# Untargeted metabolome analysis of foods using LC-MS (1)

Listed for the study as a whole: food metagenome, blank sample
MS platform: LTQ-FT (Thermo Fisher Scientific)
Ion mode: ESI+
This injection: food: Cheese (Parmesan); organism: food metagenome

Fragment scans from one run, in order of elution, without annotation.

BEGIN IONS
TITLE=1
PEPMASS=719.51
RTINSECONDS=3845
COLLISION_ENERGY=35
709.57 51
708.85 51
707.32 100
706.16 9
705.44 23
704.30 7
701.90 12
694.38 18
685.99 7
684.62 8
658.86 6
405.78 13
END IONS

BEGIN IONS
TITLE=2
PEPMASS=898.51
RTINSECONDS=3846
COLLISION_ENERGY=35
883.11 44
881.27 57
877.05 26
869.95 26
862.86 39
862.05 27
860.08 50
846.04 33
831.03 27
811.56 72
810.58 100
806.72 37
805.40 40
END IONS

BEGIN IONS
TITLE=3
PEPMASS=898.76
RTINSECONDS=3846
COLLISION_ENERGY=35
883.17 46
880.89 66
874.35 56
869.45 36
864.78 62
845.55 46
835.31 67
830.82 84
811.52 78
810.61 100
809.92 48
803.16 32
795.27 40
768.94 33
END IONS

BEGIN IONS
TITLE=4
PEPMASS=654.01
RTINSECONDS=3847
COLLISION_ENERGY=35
643.82 95
642.32 71
638.26 100
636.68 53
635.67 48
634.06 76
623.98 53
551.58 39
550.45 53
546.08 32
522.29 27
406.12 56
END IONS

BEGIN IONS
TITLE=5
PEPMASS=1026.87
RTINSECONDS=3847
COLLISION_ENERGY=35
1011.70 77
1008.89 88
1007.01 38
1006.23 55
1002.64 63
1001.48 100
994.54 29
992.35 79
989.36 64
985.30 68
981.60 43
962.43 48
960.12 71
958.53 33
945.73 31
923.84 37
810.50 56
793.73 33
END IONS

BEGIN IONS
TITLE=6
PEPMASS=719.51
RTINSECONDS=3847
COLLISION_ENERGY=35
709.35 76
708.52 14
707.39 100
706.49 15
705.45 34
704.56 14
696.53 6
694.80 19
693.96 9
691.91 14
684.00 7
673.47 7
550.37 9
405.92 14
END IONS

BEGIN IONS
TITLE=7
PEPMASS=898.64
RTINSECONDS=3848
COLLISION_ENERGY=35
884.93 36
882.92 74
881.25 64
880.48 63
874.51 41
864.74 32
862.98 27
861.88 30
848.58 30
834.53 29
811.60 30
810.59 100
END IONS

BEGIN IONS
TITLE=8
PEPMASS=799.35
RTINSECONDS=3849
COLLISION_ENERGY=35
788.04 44
785.14 100
782.09 60
771.79 74
759.23 35
745.72 68
739.94 36
405.99 60
END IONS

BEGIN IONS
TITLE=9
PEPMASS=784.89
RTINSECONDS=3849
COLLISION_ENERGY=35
773.72 45
771.04 98
766.68 51
764.24 56
755.69 100
745.79 61
734.23 64
729.84 44
713.45 48
END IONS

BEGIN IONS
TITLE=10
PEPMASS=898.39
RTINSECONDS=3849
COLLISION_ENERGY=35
885.16 28
883.19 35
880.99 89
878.92 43
874.89 58
865.07 28
848.48 37
834.97 33
811.55 35
810.55 100
779.80 31
740.41 32
END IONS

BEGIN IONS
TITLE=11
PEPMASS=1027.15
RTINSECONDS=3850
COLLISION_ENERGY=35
1011.22 37
1008.80 100
1006.42 44
1002.11 42
1001.09 30
994.65 22
992.70 14
978.79 17
971.45 15
962.37 28
961.04 24
960.14 33
932.26 33
923.58 35
811.64 14
810.60 38
739.43 16
END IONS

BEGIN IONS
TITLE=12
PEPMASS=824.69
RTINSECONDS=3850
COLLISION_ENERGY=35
812.41 52
811.55 73
810.55 100
809.75 90
805.43 24
800.12 45
795.71 33
759.49 31
736.49 24
406.08 25
END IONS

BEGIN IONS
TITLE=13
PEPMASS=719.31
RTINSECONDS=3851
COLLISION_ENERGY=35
709.40 100
708.09 34
707.11 26
704.42 14
702.71 13
695.74 13
656.32 20
653.12 17
405.77 14
END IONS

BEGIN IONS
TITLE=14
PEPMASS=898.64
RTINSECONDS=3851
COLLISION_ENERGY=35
887.45 49
885.28 31
882.89 69
881.07 100
878.75 99
874.38 59
868.48 37
861.99 54
859.78 39
835.72 34
821.03 39
811.43 31
810.52 94
END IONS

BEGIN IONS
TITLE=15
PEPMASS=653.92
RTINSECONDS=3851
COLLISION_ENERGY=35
644.20 20
642.12 38
638.50 38
636.68 56
635.77 21
634.91 19
633.95 100
632.31 27
625.70 16
622.20 17
610.62 23
550.40 44
501.48 16
405.95 44
END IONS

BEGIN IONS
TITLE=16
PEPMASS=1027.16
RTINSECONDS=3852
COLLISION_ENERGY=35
1011.86 28
1008.68 100
1007.61 13
1006.53 46
1003.07 13
1002.28 14
1001.40 41
992.48 21
987.37 16
985.30 19
971.70 14
963.10 14
960.52 32
953.75 16
945.75 21
942.15 19
923.41 35
863.34 14
810.68 32
END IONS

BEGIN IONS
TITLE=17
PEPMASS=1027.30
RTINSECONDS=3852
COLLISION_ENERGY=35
1011.42 36
1009.48 54
1008.74 100
1006.63 59
1002.53 58
1001.38 51
994.48 22
989.73 34
987.62 22
985.03 47
978.69 27
971.25 30
963.17 24
962.53 23
960.57 78
945.15 31
932.63 29
923.61 31
891.29 22
810.57 68
END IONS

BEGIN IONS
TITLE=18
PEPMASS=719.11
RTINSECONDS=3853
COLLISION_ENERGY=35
709.18 86
707.36 100
706.31 14
705.36 32
702.44 8
701.49 9
696.81 8
694.27 7
685.63 7
673.57 7
637.59 6
550.57 6
406.40 7
405.79 6
END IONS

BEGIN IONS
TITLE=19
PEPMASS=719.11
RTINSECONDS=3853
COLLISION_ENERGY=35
710.16 6
709.17 48
707.47 100
706.87 15
705.80 6
705.05 17
698.60 10
696.36 7
675.81 11
673.35 7
406.10 6
END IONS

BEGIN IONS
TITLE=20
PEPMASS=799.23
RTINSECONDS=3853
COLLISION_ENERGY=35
788.11 46
785.38 51
784.65 51
781.50 75
779.27 100
778.18 35
774.05 32
771.28 72
768.94 49
739.11 30
713.51 32
405.90 44
END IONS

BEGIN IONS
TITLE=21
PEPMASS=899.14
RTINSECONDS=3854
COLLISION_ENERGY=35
883.17 76
869.59 23
865.13 55
864.24 40
863.02 36
862.22 31
843.53 30
835.05 35
830.27 31
811.52 40
810.49 100
END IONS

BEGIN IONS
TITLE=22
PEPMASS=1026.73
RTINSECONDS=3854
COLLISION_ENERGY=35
1011.89 35
1009.21 66
1008.57 50
1006.33 100
1001.24 40
1000.19 44
992.67 47
988.47 38
982.15 37
968.20 51
966.68 54
960.77 70
960.01 38
946.16 50
932.30 57
909.07 39
891.68 49
835.16 42
810.69 52
END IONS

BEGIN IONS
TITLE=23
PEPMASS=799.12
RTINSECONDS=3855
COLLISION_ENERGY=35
789.70 52
783.70 82
781.22 60
780.23 79
779.25 74
771.11 68
765.12 50
746.40 66
745.39 86
739.11 71
734.52 54
732.32 67
727.56 51
702.17 69
405.98 100
END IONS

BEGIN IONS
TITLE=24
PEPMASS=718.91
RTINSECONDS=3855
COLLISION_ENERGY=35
709.95 9
709.23 70
707.34 100
706.30 9
705.54 5
704.42 12
703.45 8
696.69 7
695.81 7
694.27 17
692.55 11
673.19 6
670.24 5
406.01 9
END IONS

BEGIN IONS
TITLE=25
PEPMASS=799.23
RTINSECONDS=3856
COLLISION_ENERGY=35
788.29 40
785.13 75
781.46 59
779.32 100
777.74 30
774.39 24
771.38 40
770.35 42
769.11 35
766.97 32
745.65 38
713.52 38
701.61 25
405.83 32
END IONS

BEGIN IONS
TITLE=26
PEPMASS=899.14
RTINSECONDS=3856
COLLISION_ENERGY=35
887.77 27
882.89 98
881.05 45
866.57 38
864.87 37
843.37 30
835.15 29
811.60 49
810.63 100
809.91 34
765.34 44
760.26 44
END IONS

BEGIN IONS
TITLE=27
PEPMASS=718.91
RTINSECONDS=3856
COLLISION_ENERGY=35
709.23 94
708.54 19
707.50 100
706.60 24
705.61 36
704.61 12
697.60 13
696.93 16
696.21 21
691.50 12
680.37 20
550.53 15
522.17 11
406.05 11
END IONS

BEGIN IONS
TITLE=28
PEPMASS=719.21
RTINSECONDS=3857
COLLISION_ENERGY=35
709.88 13
709.19 100
708.04 16
707.19 60
706.20 19
705.41 34
704.42 18
694.59 11
693.73 9
675.73 16
555.20 8
550.45 12
405.83 9
END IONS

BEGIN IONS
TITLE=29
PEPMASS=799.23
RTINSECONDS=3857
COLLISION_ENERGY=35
788.25 84
783.53 100
780.76 39
771.25 96
769.27 49
768.53 39
766.75 41
759.93 31
713.36 33
END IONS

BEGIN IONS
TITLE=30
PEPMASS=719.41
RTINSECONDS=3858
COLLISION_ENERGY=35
710.13 7
709.30 75
708.38 19
707.46 100
706.14 11
704.86 17
703.70 7
696.56 9
694.32 16
673.51 7
669.03 9
550.51 10
405.82 9
END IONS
